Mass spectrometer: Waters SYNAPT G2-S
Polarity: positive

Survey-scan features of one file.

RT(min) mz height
6.32 982.379 1.1e3
6.34 1097.721 3.0e3
6.34 1100.716 2.0e3
6.34 1101.133 1.9e3
6.35 936.362 2.0e3
6.35 1039.623 1.9e3
6.37 985.913 6.1e3
6.37 1181.714 5.4e3
6.37 1181.897 4.2e3
6.37 1101.262 1.7e3
6.37 1101.897 1.7e3
6.37 301.071 1.4e3
6.39 1039.795 7.2e3
6.39 1040.682 5.6e3
6.40 237.148 7.2e3
6.40 1168.960 5.6e3
6.40 985.061 1.2e3
6.42 1112.375 7.3e3
6.44 1169.006 7.0e3
6.44 1169.258 6.6e3
6.44 1097.543 2.1e3
6.46 1097.605 7.5e3
6.46 1100.657 7.1e3
6.46 1101.603 6.7e3
6.46 1169.833 6.2e3
6.46 1181.714 5.2e3
6.46 1100.835 4.1e3
6.46 1098.087 3.6e3
6.46 1036.794 2.9e3
6.48 1100.539 2.8e3
6.48 984.803 2.4e3
6.48 1100.793 1.4e3
6.50 936.417 6.9e3
6.50 462.266 2.1e3
6.52 269.081 5.8e3
6.52 985.539 5.2e3
6.52 1101.427 4.1e3
6.54 1101.790 1.5e3
6.54 1100.135 1.2e3
6.55 1100.670 2.6e3
6.55 1101.840 1.8e3
6.55 1040.735 1.6e3
6.57 1040.295 6.7e3
6.57 1039.236 3.3e3
6.57 982.117 2.4e3
6.57 985.643 2.2e3
6.59 1100.236 7.2e3
6.59 1102.063 6.8e3
6.59 1112.487 5.4e3
6.59 1166.263 5.2e3
6.59 1040.461 3.3e3
6.59 1166.328 2.5e3
6.59 1040.680 1.7e3
6.59 1039.184 1.5e3
6.60 1193.626 6.1e3
6.60 1170.391 5.7e3
6.60 1181.582 5.2e3
6.60 1169.255 3.9e3
6.60 1169.644 3.0e3
6.60 1100.364 1.8e3
6.60 1100.906 1.6e3
6.60 982.490 1.4e3
6.60 985.863 1.0e3
6.62 1182.030 3.9e3
6.62 1170.516 2.5e3
6.62 1170.203 2.3e3
6.62 982.437 1.4e3
6.62 1166.762 1.3e3
6.64 985.482 1.9e3
6.64 1097.486 1.7e3
6.64 1166.014 1.5e3
6.64 995.282 1.2e3
6.64 1040.198 1.1e3
6.66 1170.137 2.2e3
6.66 985.695 1.9e3
6.66 982.274 1.6e3
6.66 1166.578 1.6e3
6.66 1036.644 1.6e3
6.66 1170.261 1.4e3
6.66 1169.828 1.1e3
6.67 1181.782 1.2e3
6.69 1169.453 1.6e3
6.69 982.544 1.6e3
6.69 1036.972 1.3e3
6.69 1100.018 1.2e3
6.69 1039.548 9.6e2
6.71 1101.189 7.8e3
6.71 1100.782 7.0e3
6.71 1097.772 6.6e3
6.71 1100.598 6.4e3
6.71 1097.960 6.0e3
6.71 1097.665 5.9e3
6.71 1100.953 4.5e3
6.71 1100.670 3.8e3
6.71 219.136 2.5e3
6.71 1169.885 1.2e3
6.72 1169.966 1.0e3
6.72 1037.077 9.0e2
6.75 1040.625 2.2e3
6.75 1170.153 1.7e3
6.75 1169.264 1.5e3
6.75 287.091 1.4e3
6.75 1166.635 1.3e3
6.75 933.161 1.2e3
6.75 1100.838 1.1e3
6.75 1063.960 6.7e2
6.77 984.960 9.8e2
6.79 1039.570 6.5e3
6.79 1112.255 6.4e3
6.79 1112.452 4.3e3
6.79 1170.212 1.7e3
6.79 1098.073 7.3e2
6.80 1170.075 1.8e3
6.80 237.148 1.4e3
6.80 1182.022 1.2e3
6.80 982.168 9.1e2
6.82 1170.194 1.6e3
6.82 1100.303 1.0e3
6.84 1100.430 1.4e3
6.84 1040.288 1.3e3
6.84 985.857 1.0e3
6.86 1169.140 1.5e3
6.86 1040.083 1.4e3
6.86 1181.398 1.2e3
6.86 1036.566 9.1e2
6.86 1112.424 8.8e2
6.86 1170.709 7.8e2
6.87 1040.403 1.0e3
6.87 1039.232 7.4e2
6.89 1097.782 1.8e3
6.89 1101.605 1.7e3
6.89 1101.478 1.6e3
6.89 1040.504 6.0e2
6.89 144.992 5.7e2
6.91 1169.515 1.3e3
6.91 1169.333 1.1e3
6.92 1170.095 7.4e2
6.94 332.152 1.5e3
6.94 1039.398 1.1e3
6.94 1181.650 8.7e2
6.94 279.093 7.4e2
6.94 165.127 5.4e2
6.94 1180.767 5.4e2
6.94 1112.077 5.3e2
6.96 982.224 6.0e2
6.96 308.208 5.1e2
6.98 1101.526 1.2e3
6.98 985.700 9.3e2
6.98 1169.646 5.8e2
6.99 1098.010 6.6e2
6.99 1182.149 6.2e2
6.99 1037.021 5.4e2
7.02 285.075 1.8e3
7.02 1101.726 1.0e3
7.02 1181.706 9.9e2
7.02 1040.569 9.0e2
7.02 1181.836 8.5e2
7.02 1169.570 8.3e2
7.02 1166.501 4.9e2
7.04 1100.669 9.9e2
7.04 1100.591 8.5e2
7.04 1166.392 7.2e2
7.06 1169.322 1.0e3
7.06 1168.948 8.4e2
7.06 985.535 8.2e2
7.06 1100.414 7.1e2
7.07 1170.151 1.1e3
7.07 1169.146 8.3e2
7.07 1097.484 4.1e2
7.09 1069.557 3.3e3
7.09 1170.255 8.0e2
7.09 1181.901 3.6e2
7.11 1170.136 6.8e2
7.11 1097.730 6.4e2
7.11 1101.595 6.2e2
7.11 1101.778 3.7e2
7.12 1170.203 1.1e3
7.12 1039.507 7.8e2
7.12 1050.346 5.6e2
7.12 323.184 4.9e2
7.16 1036.800 3.4e2
7.18 1097.542 5.0e2
7.19 376.259 6.6e3
7.19 464.281 8.7e2
7.19 384.113 7.2e2
7.19 344.152 4.8e2
7.21 423.234 8.6e2
7.21 335.218 6.2e2
7.23 368.149 2.0e3
7.23 214.253 6.6e2
7.24 179.143 3.1e3
7.24 1101.304 3.1e2
7.26 384.116 1.3e3
7.26 390.131 4.3e2
7.29 495.051 5.3e2
7.34 357.206 2.2e3
7.36 338.266 2.0e3
7.36 265.178 3.9e2
7.39 437.193 7.7e3
7.39 279.232 7.5e2
